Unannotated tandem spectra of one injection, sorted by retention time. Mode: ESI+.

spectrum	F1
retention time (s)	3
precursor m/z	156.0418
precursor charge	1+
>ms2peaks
72.9377 = 43
73.9383 = 3
74.0970 = 14
90.9481 = 19
108.9578 = 4
113.9638 = 61
114.9654 = 4
115.9644 = 4
130.0624 = 11
131.9742 = 44
133.9745 = 3
156.0419 = 100
END

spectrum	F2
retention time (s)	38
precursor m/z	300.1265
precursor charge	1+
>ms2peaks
55.0550 = 4
70.0657 = 7
84.0812 = 4
86.0968 = 3
101.0600 = 7
140.0526 = 3
152.0704 = 2
153.0780 = 4
200.0737 = 8
240.1048 = 6
300.1262 = 100
END

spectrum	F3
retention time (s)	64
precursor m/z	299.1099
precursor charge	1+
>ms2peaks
70.0657 = 6
71.0774 = 6
84.0812 = 12
123.0444 = 6
171.0777 = 6
281.1003 = 9
299.1100 = 100
END

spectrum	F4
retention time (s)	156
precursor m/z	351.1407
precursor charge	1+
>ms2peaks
70.0658 = 7
84.0812 = 6
86.0967 = 10
121.0647 = 7
125.9914 = 5
169.1319 = 5
291.8360 = 6
333.1304 = 11
351.1407 = 100
END

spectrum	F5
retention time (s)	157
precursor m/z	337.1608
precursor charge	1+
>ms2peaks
72.0815 = 5
84.0813 = 10
86.0970 = 7
211.0338 = 6
225.1205 = 13
337.1611 = 100
END

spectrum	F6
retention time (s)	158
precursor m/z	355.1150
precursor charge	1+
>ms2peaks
70.0661 = 2
72.0813 = 2
84.0815 = 3
86.0968 = 2
120.0813 = 2
177.1255 = 1
241.1186 = 1
272.0585 = 2
273.0663 = 5
274.0704 = 3
355.1148 = 100
END

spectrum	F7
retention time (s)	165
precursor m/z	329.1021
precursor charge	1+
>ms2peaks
70.0658 = 7
74.0149 = 5
84.0810 = 10
107.0858 = 8
123.0432 = 8
159.1160 = 7
211.0750 = 10
311.0912 = 12
311.1455 = 9
311.2015 = 11
325.9402 = 9
329.1025 = 100
END

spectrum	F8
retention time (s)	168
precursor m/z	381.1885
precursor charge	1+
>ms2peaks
84.0814 = 7
86.0971 = 10
110.0719 = 8
121.0652 = 10
126.0909 = 10
132.8569 = 5
163.8169 = 5
177.1618 = 5
184.0957 = 6
225.1761 = 5
239.1022 = 7
271.7032 = 5
277.2624 = 5
335.0855 = 6
363.1772 = 14
381.1850 = 100
END

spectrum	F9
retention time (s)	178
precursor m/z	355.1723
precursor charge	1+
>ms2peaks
84.0812 = 17
105.0707 = 6
119.0850 = 8
136.0756 = 7
173.1429 = 6
178.0860 = 13
179.0940 = 17
180.0645 = 7
198.0204 = 7
337.1634 = 16
355.1700 = 100
END

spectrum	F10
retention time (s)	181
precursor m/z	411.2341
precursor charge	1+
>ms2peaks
86.0969 = 10
107.0855 = 5
173.1640 = 6
183.1390 = 5
393.2244 = 11
411.2382 = 100
END

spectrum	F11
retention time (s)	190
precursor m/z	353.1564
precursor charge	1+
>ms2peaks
69.0705 = 8
81.0704 = 8
84.0814 = 24
86.0969 = 23
95.0859 = 10
107.0855 = 8
121.0648 = 8
130.0648 = 11
134.0961 = 10
144.0808 = 14
145.1015 = 10
147.0803 = 9
149.0614 = 8
157.1010 = 10
159.0910 = 17
164.0694 = 10
177.9690 = 8
201.1277 = 9
256.9160 = 8
335.1455 = 22
335.1820 = 11
353.1559 = 100
END

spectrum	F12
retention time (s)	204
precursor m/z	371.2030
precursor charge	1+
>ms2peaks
81.0703 = 4
92.9632 = 2
105.0704 = 4
107.0855 = 3
153.0537 = 3
279.1593 = 4
308.8784 = 4
353.2481 = 5
371.2030 = 100
END

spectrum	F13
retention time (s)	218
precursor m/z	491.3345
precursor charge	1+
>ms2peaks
72.0816 = 9
81.0702 = 9
86.0969 = 12
89.9939 = 6
93.0700 = 7
95.0859 = 6
99.0809 = 7
109.1017 = 8
120.0811 = 7
150.0722 = 7
161.0956 = 6
171.1169 = 9
180.1006 = 9
185.1633 = 6
391.2202 = 8
411.2501 = 8
491.3387 = 100
END

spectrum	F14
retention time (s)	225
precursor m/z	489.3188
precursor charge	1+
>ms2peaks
61.9916 = 3
81.0703 = 5
84.0812 = 11
86.0966 = 6
95.0862 = 5
99.0804 = 5
105.0696 = 5
109.0647 = 5
109.1015 = 8
119.0851 = 8
121.0653 = 9
121.1015 = 6
130.0863 = 7
145.1015 = 6
157.0195 = 4
180.1017 = 6
263.2819 = 4
284.1495 = 5
373.2396 = 5
466.5430 = 5
471.3098 = 10
489.3226 = 100
END

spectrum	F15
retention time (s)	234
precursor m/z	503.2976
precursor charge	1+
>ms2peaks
119.0859 = 36
149.0966 = 42
171.1154 = 43
441.2969 = 40
445.2556 = 91
448.1875 = 44
482.8273 = 43
485.2855 = 100
END

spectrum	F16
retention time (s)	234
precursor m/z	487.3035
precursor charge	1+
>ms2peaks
75.0628 = 5
81.0703 = 14
82.0888 = 5
84.0815 = 7
95.0859 = 12
105.0697 = 7
106.8564 = 7
107.0857 = 9
109.1006 = 8
119.0858 = 7
137.0961 = 8
145.1011 = 11
168.1015 = 7
180.1021 = 8
213.1276 = 6
223.1485 = 7
228.1999 = 7
431.5157 = 6
487.3072 = 100
END

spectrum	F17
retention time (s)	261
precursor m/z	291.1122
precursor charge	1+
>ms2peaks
289.0966 = 100
291.1123 = 77
END

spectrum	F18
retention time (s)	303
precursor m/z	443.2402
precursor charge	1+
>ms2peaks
81.0704 = 12
83.0864 = 5
93.0704 = 8
95.0861 = 11
107.0859 = 11
109.1014 = 13
113.0969 = 5
119.0854 = 5
133.1021 = 5
135.1169 = 7
145.1012 = 10
147.1173 = 8
149.0958 = 11
157.1005 = 6
159.1164 = 8
161.1326 = 9
171.1161 = 6
185.1317 = 6
187.1474 = 5
211.1502 = 5
425.3070 = 9
443.2336 = 100
END

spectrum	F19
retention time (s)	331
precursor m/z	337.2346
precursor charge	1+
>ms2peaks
81.0701 = 4
93.0701 = 5
95.0858 = 6
121.1013 = 4
135.0808 = 4
185.1315 = 4
187.1478 = 7
209.1319 = 9
211.1486 = 4
227.1429 = 6
227.1804 = 5
305.8818 = 4
319.2414 = 12
337.2314 = 100
END

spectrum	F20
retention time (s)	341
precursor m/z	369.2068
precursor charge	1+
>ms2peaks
56.0584 = 4
69.0705 = 5
81.0705 = 6
95.0862 = 5
119.0865 = 6
121.1014 = 7
133.1008 = 8
135.1173 = 10
147.1163 = 12
159.1180 = 6
161.1323 = 12
163.1464 = 5
173.1328 = 8
369.2058 = 100
END

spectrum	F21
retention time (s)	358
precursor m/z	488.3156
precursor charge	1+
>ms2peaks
83.0730 = 5
86.0971 = 6
95.0858 = 6
107.0856 = 5
132.1015 = 10
155.9022 = 5
217.1995 = 6
470.3525 = 7
488.3140 = 100
END

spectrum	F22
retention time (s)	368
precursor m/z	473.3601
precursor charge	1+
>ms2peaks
80.8901 = 5
81.0707 = 12
95.0859 = 10
109.1015 = 12
121.1014 = 9
136.9992 = 8
202.7759 = 5
213.1664 = 6
473.3604 = 100
END

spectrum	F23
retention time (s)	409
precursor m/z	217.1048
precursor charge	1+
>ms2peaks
63.9391 = 5
80.9486 = 7
95.0859 = 9
97.9475 = 8
121.1016 = 15
147.1161 = 9
157.0247 = 11
157.1013 = 13
161.1326 = 11
192.8725 = 7
217.1042 = 100
END

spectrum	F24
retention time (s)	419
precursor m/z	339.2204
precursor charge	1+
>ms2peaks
137.0590 = 7
217.8960 = 8
321.2095 = 32
339.2201 = 100
END

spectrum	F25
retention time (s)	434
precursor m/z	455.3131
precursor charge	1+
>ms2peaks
81.0705 = 7
107.0858 = 11
109.1014 = 8
121.1014 = 10
455.3106 = 100
END

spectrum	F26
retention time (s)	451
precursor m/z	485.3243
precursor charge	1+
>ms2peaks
90.0202 = 3
200.1728 = 5
216.8951 = 5
278.0793 = 5
485.3179 = 100
END

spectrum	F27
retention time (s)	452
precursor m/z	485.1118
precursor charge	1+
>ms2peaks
158.9042 = 8
229.7336 = 8
485.1136 = 100
END

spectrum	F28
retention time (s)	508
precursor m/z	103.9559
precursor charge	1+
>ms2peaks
58.0659 = 36
62.9298 = 100
END

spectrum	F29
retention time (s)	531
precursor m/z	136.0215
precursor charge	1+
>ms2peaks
60.0509 = 4
78.9134 = 4
91.0548 = 5
95.0608 = 4
107.0856 = 5
109.0764 = 8
136.0216 = 100
END

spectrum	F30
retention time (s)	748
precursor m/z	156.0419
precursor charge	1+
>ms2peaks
72.9377 = 65
74.0971 = 13
90.9481 = 33
108.9586 = 10
113.9638 = 100
114.9660 = 5
115.9639 = 11
130.0630 = 8
131.9742 = 62
132.9762 = 6
156.0419 = 86
END

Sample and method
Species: Rattus norvegicus
Instrument: Q Exactive
This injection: latitude and longitude as deposited: 42.06 N, 87.67 W; strain: Sprague Dawley; method: C18 reverse phase, positive mode, Q Exactive; extract: methanol-water methanol-water (1:1); time: time point 2; treatment: control diet; material: feces
Project: ONR Primary - Stool and Plasma
MassIVE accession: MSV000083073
